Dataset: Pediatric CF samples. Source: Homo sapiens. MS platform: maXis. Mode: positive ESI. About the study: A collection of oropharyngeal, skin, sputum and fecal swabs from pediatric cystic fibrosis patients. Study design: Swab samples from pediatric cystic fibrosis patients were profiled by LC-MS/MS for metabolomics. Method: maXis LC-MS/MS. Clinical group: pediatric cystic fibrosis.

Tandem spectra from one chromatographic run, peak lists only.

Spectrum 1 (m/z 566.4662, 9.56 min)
strong (>30%): 311.2949
medium (5-30%): 165.0891 269.1581 293.2410 310.1687 312.3025 395.2412 447.3036 563.4236 564.3778

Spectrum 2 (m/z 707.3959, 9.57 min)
strong (>30%): 707.3942
medium (5-30%): 577.2617 651.3339
weak (<5%): 295.0054 296.0085 505.2787 578.2653 595.2687 652.3309 705.3755

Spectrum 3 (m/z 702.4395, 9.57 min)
strong (>30%): 295.0069 313.0180 369.0810
medium (5-30%): 223.0222 249.0010 267.0133 276.9949 296.0111 314.0205 425.1432

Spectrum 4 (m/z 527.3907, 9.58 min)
strong (>30%): 527.3882
medium (5-30%): 139.0777 197.1876 312.3150 338.1026 353.3926 525.2877 525.3333 525.4058
weak (<5%): 209.1188

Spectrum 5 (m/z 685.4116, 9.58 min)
strong (>30%): 227.1247 295.0097 313.0158 397.2240 483.3600
medium (5-30%): 189.1109 223.0230 248.9985 415.2325 653.4596

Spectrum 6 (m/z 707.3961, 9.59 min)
strong (>30%): 707.3962
medium (5-30%): 577.2638 651.3341
weak (<5%): 295.0092 296.0108 314.0209 365.1283 595.2770 652.3354 705.3865

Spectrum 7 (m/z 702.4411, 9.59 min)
strong (>30%): 295.0068 313.0183
medium (5-30%): 223.0211 249.0013 267.0117 276.9926 296.0070 314.0203 369.0796 425.1402

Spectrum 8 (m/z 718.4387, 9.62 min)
strong (>30%): 237.0024 255.0129 264.9977 293.0674 311.0044 311.0724 367.1371 395.1314 423.2014 525.2630

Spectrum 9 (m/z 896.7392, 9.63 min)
strong (>30%): 283.2614 896.7525
medium (5-30%): 133.0865 147.1186 177.1081 284.2683 323.2657 439.3594 440.3610 662.4292

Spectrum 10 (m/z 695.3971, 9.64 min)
strong (>30%): 695.3970
medium (5-30%): 593.3274 621.3218 639.3242 693.4513
weak (<5%): 419.1996 519.2576 521.2681 693.3796 693.5229

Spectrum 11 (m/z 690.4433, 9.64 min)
strong (>30%): 211.0235 229.0346 283.0059 301.0172
medium (5-30%): 183.0305 227.1250 255.0144 302.0238 357.0781 413.1386

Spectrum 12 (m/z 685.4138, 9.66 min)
strong (>30%): 223.0226 249.0002 295.0059 297.0241 313.0187 315.0330
medium (5-30%): 177.0162 221.0061 267.0122 276.9962

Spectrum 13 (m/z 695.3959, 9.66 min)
strong (>30%): 695.3945
medium (5-30%): 521.2648 539.2936 593.3246 594.3276 621.3216 639.3293 693.3875 693.4585
weak (<5%): 211.0897

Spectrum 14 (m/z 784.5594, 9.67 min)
strong (>30%): 115.0744 184.0727 233.1744 782.5572
medium (5-30%): 117.0906 175.1272 185.0786 291.2160 447.2898 505.3282

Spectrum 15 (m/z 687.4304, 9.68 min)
strong (>30%): 297.0239 315.0348
medium (5-30%): 223.0234 225.0380 267.0098 269.0266 283.0038 295.0066 301.0189 371.0974

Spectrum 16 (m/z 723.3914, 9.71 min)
strong (>30%): 723.3920
medium (5-30%): 611.2664 667.3278 668.3290
weak (<5%): 337.1010 555.2020 593.2512 612.2741 669.3280 721.4119

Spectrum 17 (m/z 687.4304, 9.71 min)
strong (>30%): 297.0232 315.0322
medium (5-30%): 211.0199 225.0385 249.0022 269.0322 295.0098 298.0268 301.0167 371.0956

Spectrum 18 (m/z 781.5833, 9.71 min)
strong (>30%): 117.0896 157.1207 175.1319 233.1742 393.2942 413.2595 447.2936 779.4576
medium (5-30%): 291.2141 349.2608

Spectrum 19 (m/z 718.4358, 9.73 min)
strong (>30%): 239.0872 267.0859 295.1505 311.0048 311.0759 323.1471 367.1367 423.1998 424.1985
medium (5-30%): 497.2702

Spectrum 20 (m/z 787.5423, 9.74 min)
strong (>30%): 393.2948 413.2629 447.2953 787.5425
medium (5-30%): 175.1332 389.2488 394.3002 414.2687 563.3757 784.5579

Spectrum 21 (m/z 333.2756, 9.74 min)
strong (>30%): 105.0329 149.0596
medium (5-30%): 95.0509 149.1016 150.0636 240.2826 247.0969
weak (<5%): 331.2037

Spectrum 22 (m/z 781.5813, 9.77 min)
strong (>30%): 117.0910 157.1207 175.1322 186.1223 215.1450 233.1742 291.2152 389.2516 447.2898 779.4523

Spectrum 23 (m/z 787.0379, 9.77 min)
strong (>30%): 447.2889 784.5617 787.0403
medium (5-30%): 175.1320 186.1227 244.1633 505.3315 563.3747 679.4595 784.0573

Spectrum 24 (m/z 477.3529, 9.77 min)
strong (>30%): 477.3529
weak (<5%): 97.0538 119.0836 125.0965 151.1091 175.1110 223.1204 244.1476 267.1256 337.0976

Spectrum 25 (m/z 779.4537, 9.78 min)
strong (>30%): 117.0918 175.1315 233.1726 349.2584 779.4514
medium (5-30%): 157.1199 291.2177 367.2620 447.2885 563.3693

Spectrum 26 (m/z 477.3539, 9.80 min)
strong (>30%): 477.3531
weak (<5%): 81.0693 97.0931 145.0978 172.0740 195.1332 201.1635 232.1653 319.1786 354.2862

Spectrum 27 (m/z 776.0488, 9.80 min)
strong (>30%): 117.0887 175.1341 186.1201 291.2135 423.1245 479.1892 535.2510 609.3260
medium (5-30%): 233.1706 483.3472

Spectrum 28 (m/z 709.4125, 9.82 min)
strong (>30%): 709.4128
medium (5-30%): 337.1038 365.1318 653.3422 706.1469 706.4897 707.4018 707.4698
weak (<5%): 366.1422 579.2914

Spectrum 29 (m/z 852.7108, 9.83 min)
strong (>30%): 283.2621
medium (5-30%): 155.1408 200.1309 309.2793 849.4461 849.5580 850.4672 850.5381 850.6334 852.7125

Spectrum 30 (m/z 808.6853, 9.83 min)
strong (>30%): 199.1325 283.2609 309.2745
medium (5-30%): 184.0714 284.2653 287.0374 343.0965 365.1334 806.5984 808.6914

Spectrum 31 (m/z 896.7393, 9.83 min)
strong (>30%): 283.2619 896.7458
medium (5-30%): 284.2660 309.2750 327.2587 493.1037 553.4222 555.3756 893.4630 894.6801

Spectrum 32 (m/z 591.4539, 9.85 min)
strong (>30%): 589.4049 591.4530
medium (5-30%): 189.1620 195.0976 333.1622 335.1787 335.2122 397.3755 397.6777 589.4728

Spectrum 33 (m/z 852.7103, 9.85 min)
strong (>30%): 283.2627 284.2647 852.7135
medium (5-30%): 177.1101 211.1517 309.2388 327.2951 834.6945 849.4720 850.5927

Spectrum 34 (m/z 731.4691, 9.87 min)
strong (>30%): 731.4675
medium (5-30%): 184.0756 227.1268 233.1162 249.1047 277.0690 325.0538 729.4722 729.5164 729.5665

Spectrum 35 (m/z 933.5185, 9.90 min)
strong (>30%): 933.5181
medium (5-30%): 365.1319 447.0532 465.0577 466.0688 523.1631 929.6766 929.7108 931.4915 931.6902

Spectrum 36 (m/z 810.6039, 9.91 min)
strong (>30%): 117.0909 157.1197 175.1316 233.1729 283.2625 291.2123 349.2506 447.3021 808.6833
medium (5-30%): 808.5892

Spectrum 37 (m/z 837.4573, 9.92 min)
strong (>30%): 309.2779 837.4605
medium (5-30%): 310.2809 311.2869 337.2262 736.4205 833.5875 834.6994 835.4768 835.5793

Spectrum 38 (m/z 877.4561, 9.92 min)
strong (>30%): 309.2757 877.4512
medium (5-30%): 221.1376 350.2599 353.3100 383.0389 429.0314 533.3828 575.7163 875.6334

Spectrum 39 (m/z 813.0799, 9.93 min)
strong (>30%): 117.0901 175.1307 233.1727 291.2133 447.2927 505.3316 595.2692 809.6925 813.0710
medium (5-30%): 810.6013

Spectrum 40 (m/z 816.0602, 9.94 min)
strong (>30%): 215.1425 409.0815 595.2722 813.6462 816.0630
medium (5-30%): 186.1217 353.0132 539.2054 563.3737 813.5792

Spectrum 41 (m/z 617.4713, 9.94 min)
strong (>30%): 319.2229 615.4213 615.4564 617.4692
medium (5-30%): 113.0979 163.0779 283.2644 309.2791 335.1807 406.3114

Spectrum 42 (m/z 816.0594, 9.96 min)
strong (>30%): 813.5878 816.0616
medium (5-30%): 117.0921 175.1312 186.1224 273.1853 389.2488 447.2917 563.3700 813.0811

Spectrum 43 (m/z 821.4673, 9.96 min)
strong (>30%): 821.4626
medium (5-30%): 184.0694 265.0761 353.0085 354.0140 509.4151 817.5889 818.5612 819.5621 819.6096

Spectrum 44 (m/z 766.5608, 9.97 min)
strong (>30%): 283.2608 763.4572 764.6601
medium (5-30%): 117.0924 175.1297 203.1285 284.2686 764.4651 764.5363 766.5629

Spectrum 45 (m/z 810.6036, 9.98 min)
strong (>30%): 117.0913 157.1198 175.1322 186.1220 215.1451 233.1743 447.2956 505.3326 563.3738 808.6915

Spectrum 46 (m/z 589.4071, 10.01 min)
strong (>30%): 589.4072
medium (5-30%): 127.0419 261.1496 283.2646 319.1867 333.2158 335.1874 335.2139 587.4221 587.4585

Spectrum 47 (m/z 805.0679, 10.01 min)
strong (>30%): 117.0917 175.1303 233.1730 283.2624 291.2143
medium (5-30%): 115.0739 157.1234 425.3090 447.2878 803.5427

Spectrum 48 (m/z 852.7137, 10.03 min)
strong (>30%): 283.2614
medium (5-30%): 284.2664 315.2898 533.3795 534.3833 815.5637 816.0681 816.5491 849.5635 852.7110

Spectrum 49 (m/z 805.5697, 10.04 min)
strong (>30%): 115.0766 117.0923 157.1008 175.1324 233.1746 283.2593 291.2153 349.2578 407.3024
medium (5-30%): 803.4608

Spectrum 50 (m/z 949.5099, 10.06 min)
strong (>30%): 945.7166 949.5129
medium (5-30%): 338.1098 349.2833 509.2066 520.1843 533.3747 946.7274 947.5103 947.7072

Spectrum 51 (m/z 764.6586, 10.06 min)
strong (>30%): 184.0745 283.2611 284.2652
medium (5-30%): 133.0877 337.1021 707.3998 761.4347 761.5181 761.5692 764.6539

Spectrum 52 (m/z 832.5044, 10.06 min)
strong (>30%): 309.2761
medium (5-30%): 310.2778 351.0000 387.0068 407.1313 435.2024 481.2035 537.2656 639.3323 830.6278

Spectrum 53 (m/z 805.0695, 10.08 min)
strong (>30%): 157.1229 175.1317 233.1720 283.2638 359.0197 389.2481 471.1523 527.2106 583.2701 713.4058

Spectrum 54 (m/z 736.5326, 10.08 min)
strong (>30%): 736.5300
medium (5-30%): 197.1117 282.2767 323.2547 337.1041 554.5162 732.6387 733.4868 734.4956 734.5427

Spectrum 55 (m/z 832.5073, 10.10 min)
strong (>30%): 309.2757 537.2675 538.2700 639.3337 640.3423
medium (5-30%): 279.0866 310.2784 335.1482 435.2012 481.2095

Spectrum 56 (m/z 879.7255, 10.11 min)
strong (>30%): 309.2771 451.3540 469.3611
medium (5-30%): 310.2771 452.3565 470.3685 808.5917 877.4517 877.5996 879.7165

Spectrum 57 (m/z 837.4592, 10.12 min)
strong (>30%): 837.4580
medium (5-30%): 309.2791 835.4773
weak (<5%): 310.2835 311.2942 537.2724 538.2689 781.3893 782.3975 835.5795

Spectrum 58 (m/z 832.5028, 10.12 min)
strong (>30%): 309.2767 481.2039 537.2679 639.3386
medium (5-30%): 367.0312 377.0847 435.2021 453.1317 538.2702 640.3392

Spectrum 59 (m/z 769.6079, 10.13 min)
strong (>30%): 260.2371 769.6147
medium (5-30%): 184.0721 231.2105 243.2098 261.2409 283.2613 363.0663 424.3744 588.5295

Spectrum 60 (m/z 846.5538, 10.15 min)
strong (>30%): 355.0275
medium (5-30%): 353.0144 356.0317 411.0850 467.1525 485.1634 541.2242 542.2230 597.2904 844.5759

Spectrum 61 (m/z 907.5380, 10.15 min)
strong (>30%): 907.5449
medium (5-30%): 169.1187 293.2029 430.3699 471.3095 472.3101 478.1379 905.5114 905.6552 905.7126

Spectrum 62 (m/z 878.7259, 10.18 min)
strong (>30%): 309.2756 310.2845
medium (5-30%): 271.2611 311.2888 353.3134 429.3737 451.3578 469.3619 875.6033 878.7178

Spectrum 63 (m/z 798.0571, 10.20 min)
strong (>30%): 175.1320 200.1198 233.1762 600.5740 618.5862 780.6360 795.6288
medium (5-30%): 261.1712 287.1801 798.0589

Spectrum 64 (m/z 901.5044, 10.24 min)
strong (>30%): 901.5031
medium (5-30%): 283.2660 635.3436 897.7262 898.6622 899.7372
weak (<5%): 133.0831 284.2656 403.0591 899.6360

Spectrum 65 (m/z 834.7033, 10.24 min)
strong (>30%): 309.2789
medium (5-30%): 117.0901 137.1056 175.1309 233.1700 310.2813 311.2923 447.2930 550.4355 834.7005

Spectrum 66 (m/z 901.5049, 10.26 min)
strong (>30%): 901.5035
medium (5-30%): 199.1669 226.9568 283.2596 309.2809 846.4334 897.7230 899.5812 899.6494
weak (<5%): 591.4667

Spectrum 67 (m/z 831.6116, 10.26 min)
strong (>30%): 233.1743 309.2771 829.6223
medium (5-30%): 157.1213 175.1304 291.2139 310.2798 407.2998 640.3447 828.6095

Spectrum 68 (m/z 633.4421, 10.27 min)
strong (>30%): 633.4432
medium (5-30%): 95.0880 137.1381 147.1159 211.0923 445.3403 446.3516 630.5610 631.4177
weak (<5%): 212.0937

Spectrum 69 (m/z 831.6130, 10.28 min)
strong (>30%): 117.0912 175.1318 233.1744 309.2735 407.2973 447.2959 505.3364 639.3377 829.6235 831.6199

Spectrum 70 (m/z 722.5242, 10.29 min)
strong (>30%): 175.1320 283.2636 719.5259 720.6348
medium (5-30%): 284.2652 467.3034 655.4363 720.5003 720.5522 722.5147

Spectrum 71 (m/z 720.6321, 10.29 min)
strong (>30%): 175.1320 283.2611 717.4973 720.6393
medium (5-30%): 117.0896 233.1753 284.2636 285.2676 679.4510 718.4983

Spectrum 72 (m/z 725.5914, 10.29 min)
strong (>30%): 725.5919
medium (5-30%): 283.2651 284.2629 438.2791 447.2935 505.3375 619.4005 655.4270 679.4586 723.5635

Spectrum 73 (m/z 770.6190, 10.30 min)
strong (>30%): 770.6207
medium (5-30%): 93.0882 175.1328 176.1382 260.2311 284.2669 337.1072 339.2411 767.5474 768.5334

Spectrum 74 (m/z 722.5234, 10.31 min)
strong (>30%): 117.0911 175.1317 283.2600 720.6309
medium (5-30%): 157.1212 233.1752 284.2684 291.2195 467.3066 679.4664

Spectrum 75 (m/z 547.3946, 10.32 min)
strong (>30%): 547.3946
medium (5-30%): 127.0730 184.1295 230.0890 283.2518 292.2387 418.3315 479.4146 545.3682 545.3994

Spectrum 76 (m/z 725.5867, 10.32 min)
strong (>30%): 725.5866
medium (5-30%): 175.1314 233.1702 438.7868 447.2918 505.3284 621.4221 656.4349 679.4608 723.5034

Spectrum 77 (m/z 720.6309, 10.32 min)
strong (>30%): 283.2633 720.6362
medium (5-30%): 117.0920 175.1268 284.2685 291.2159 447.2858 679.4674 717.5083 718.4984

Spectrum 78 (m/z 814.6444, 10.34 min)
strong (>30%): 814.6481
medium (5-30%): 117.0916 153.0889 184.0710 285.2684 319.1697 503.3773 784.2318 811.5447 812.6082

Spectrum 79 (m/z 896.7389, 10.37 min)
strong (>30%): 283.2625 896.7376
medium (5-30%): 183.2077 284.2614 297.2703 415.3420 417.3137 473.3575 697.5206 894.6494

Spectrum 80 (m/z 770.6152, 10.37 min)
strong (>30%): 770.6195
medium (5-30%): 260.2370 261.2374 262.2271 278.2490 459.3409 570.5368 588.5353 767.5992 768.5289

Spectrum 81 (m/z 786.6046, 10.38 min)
strong (>30%): 184.0720 309.2779 783.5964
medium (5-30%): 260.2367 261.2210 276.2276 570.5198 604.5317 720.5333 783.8750

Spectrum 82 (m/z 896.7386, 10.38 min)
strong (>30%): 283.2631
medium (5-30%): 175.1359 271.2629 284.2631 445.2269 525.8544 811.5443 816.5685 893.6246 896.7442

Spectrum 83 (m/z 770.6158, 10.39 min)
strong (>30%): 770.6129
medium (5-30%): 117.0902 260.2342 261.2274 278.2465 284.2666 479.2601 570.5155 768.5693 768.6298

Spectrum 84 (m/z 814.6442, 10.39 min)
strong (>30%): 814.6450
medium (5-30%): 158.9648 184.0659 199.1690 233.1711 283.2648 284.2642 678.5974 811.5386 811.5939

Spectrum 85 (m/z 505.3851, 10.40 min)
strong (>30%): 505.3849
medium (5-30%): 87.9756 97.1128 503.3518
weak (<5%): 183.1403 184.8834 200.1723 362.2885 417.3420 502.3415

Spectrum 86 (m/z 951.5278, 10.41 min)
strong (>30%): 951.5298
medium (5-30%): 158.9659 177.1370 331.1886 337.0981 383.3377 781.4231 949.5151 949.6524 949.7657

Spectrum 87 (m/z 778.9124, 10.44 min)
strong (>30%): 117.0906 233.1738 447.2888 775.5720
medium (5-30%): 157.1226 166.1262 175.1317 337.1021 621.4155 737.4987

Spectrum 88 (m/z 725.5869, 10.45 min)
strong (>30%): 725.5834
medium (5-30%): 117.0905 233.1716 244.1660 284.2655 447.2958 467.3097 505.3329 621.4186 679.4683

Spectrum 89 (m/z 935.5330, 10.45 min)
strong (>30%): 935.5312
medium (5-30%): 188.0795 215.1619 227.1619 283.2650 617.4355 931.6652 933.5276 933.6301 933.6777

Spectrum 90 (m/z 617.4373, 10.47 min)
strong (>30%): 617.4377
medium (5-30%): 255.2305 333.1690 334.1751 615.4207
weak (<5%): 149.0991 311.2896 331.1501 335.1852 461.3737

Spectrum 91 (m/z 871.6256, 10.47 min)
strong (>30%): 115.0776 117.0919 175.1313 233.1731 302.2068 563.3910 708.6674 853.5898 868.6543 871.6266

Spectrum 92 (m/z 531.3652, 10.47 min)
strong (>30%): 531.3633
medium (5-30%): 185.1540 247.1324 263.1594 337.1256 375.2814 376.2866 528.4232 529.3798 529.4315

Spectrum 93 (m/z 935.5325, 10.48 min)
strong (>30%): 935.5366
medium (5-30%): 177.1620 349.2597 396.0268 413.0338 617.4341 654.2847 933.4966 933.6575 933.7437

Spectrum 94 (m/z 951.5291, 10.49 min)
strong (>30%): 951.5267
medium (5-30%): 949.5405
weak (<5%): 183.2096 307.2646 381.2224 465.0686 652.3300 948.7184 949.6381 949.7410

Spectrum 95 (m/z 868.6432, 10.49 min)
strong (>30%): 115.0762 117.0905 157.1204 175.1315 215.1442 233.1731 244.1631 291.2176
medium (5-30%): 349.2569 407.3033

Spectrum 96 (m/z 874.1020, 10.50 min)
strong (>30%): 871.1152 871.6240 872.1401 874.1005
medium (5-30%): 117.0913 175.1330 186.1257 215.1406 233.1735 621.4199

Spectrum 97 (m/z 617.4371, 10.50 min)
strong (>30%): 333.1648 617.4338
medium (5-30%): 207.0989 277.1985 310.2804 319.1852 334.1689 589.4018 615.4248 615.5842

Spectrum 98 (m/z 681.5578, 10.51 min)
strong (>30%): 337.1069 365.1346 681.5585
medium (5-30%): 125.0946 199.1676 283.2617 338.1094 366.1352 367.1458 679.5432

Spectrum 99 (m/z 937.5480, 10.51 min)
strong (>30%): 935.5305 937.5458
weak (<5%): 395.0228 396.0238 413.0277 469.0921 525.1667

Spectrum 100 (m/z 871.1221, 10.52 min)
strong (>30%): 117.0904 157.1211 175.1320 186.1231 215.1439 233.1731 244.1653 273.1862 291.2152 871.1168

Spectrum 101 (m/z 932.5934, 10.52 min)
strong (>30%): 393.0059 395.0215 411.0165 413.0328 467.0801 469.0925 523.1426 525.1577
medium (5-30%): 524.1489 655.2854

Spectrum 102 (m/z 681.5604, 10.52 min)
strong (>30%): 337.1027 365.1342 681.5585
medium (5-30%): 199.1714 201.1635 283.2679 338.1067 366.1363 369.2390 679.4838

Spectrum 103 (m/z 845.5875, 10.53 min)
strong (>30%): 175.1323 233.1756 251.1872 291.2173 505.3506 505.3876 563.3728 842.5934 843.6078 845.5885

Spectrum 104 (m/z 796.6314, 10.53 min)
strong (>30%): 796.6420
medium (5-30%): 163.1092 262.2481 309.2768 311.2854 312.2961 657.5023 793.5804 794.0260 794.5582

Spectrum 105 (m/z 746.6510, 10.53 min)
strong (>30%): 309.2770
medium (5-30%): 184.0744 190.1754 310.2791 311.2883 678.5980 725.8253 743.4685 746.6567
weak (<5%): 726.1686

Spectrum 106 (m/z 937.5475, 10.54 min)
strong (>30%): 935.5303 937.5445
weak (<5%): 395.0227 396.0282 413.0414 469.0953 526.1680 881.4844 935.7110

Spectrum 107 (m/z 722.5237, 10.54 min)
strong (>30%): 283.2613 720.6313
medium (5-30%): 117.0897 157.1211 175.1299 233.1742 284.2653 447.2868 505.3328 621.4196

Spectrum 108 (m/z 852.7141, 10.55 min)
strong (>30%): 283.2603 852.7140
medium (5-30%): 227.2323 284.2675 415.3443 849.5903 849.6982
weak (<5%): 115.0724 371.3030 850.7142

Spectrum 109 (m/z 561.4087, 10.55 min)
strong (>30%): 559.5162 561.4140
medium (5-30%): 119.0463 153.0875 167.1031 227.1831 255.2316 277.1328 559.4015 559.4368

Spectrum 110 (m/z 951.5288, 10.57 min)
strong (>30%): 949.5525 951.5282
medium (5-30%): 652.3373
weak (<5%): 309.2720 465.1417 755.4243 783.8988 873.6069 948.7050 948.7888

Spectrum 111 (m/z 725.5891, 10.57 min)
strong (>30%): 725.5873
medium (5-30%): 117.0922 233.1734 389.2486 438.2842 447.2915 467.3080 505.3307 621.4167 679.4597

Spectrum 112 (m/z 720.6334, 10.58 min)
strong (>30%): 233.1723 283.2627 720.6334
medium (5-30%): 117.0925 175.1312 284.2640 291.2138 389.2527 505.3331 621.4166

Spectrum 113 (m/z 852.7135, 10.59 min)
strong (>30%): 283.2616
medium (5-30%): 117.0873 133.0850 284.2662 852.7122
weak (<5%): 233.1760 849.7029

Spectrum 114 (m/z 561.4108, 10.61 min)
strong (>30%): 561.4100
weak (<5%): 249.1037 250.1076 255.2330 277.1420 277.2972 283.2640 325.2032 559.3922 559.5036

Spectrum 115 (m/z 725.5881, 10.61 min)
strong (>30%): 725.5853
medium (5-30%): 175.1324 283.2639 284.2637 389.2461 447.2921 505.3325 563.3721 621.4197 679.4517

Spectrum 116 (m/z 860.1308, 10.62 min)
strong (>30%): 117.0896 175.1319 233.1722 857.6627
medium (5-30%): 159.1364 291.2154 292.2149 407.3021 857.5861 858.5772

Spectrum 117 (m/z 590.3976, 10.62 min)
strong (>30%): 307.1912 389.2513 447.2974 590.3987
medium (5-30%): 387.2321 467.3077 505.3335 563.3776 587.5516 588.5465

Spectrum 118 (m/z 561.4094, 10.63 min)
strong (>30%): 561.4097
medium (5-30%): 559.5131
weak (<5%): 145.1025 249.1119 250.1053 255.2350 262.1017 275.1213 277.1412 303.1823
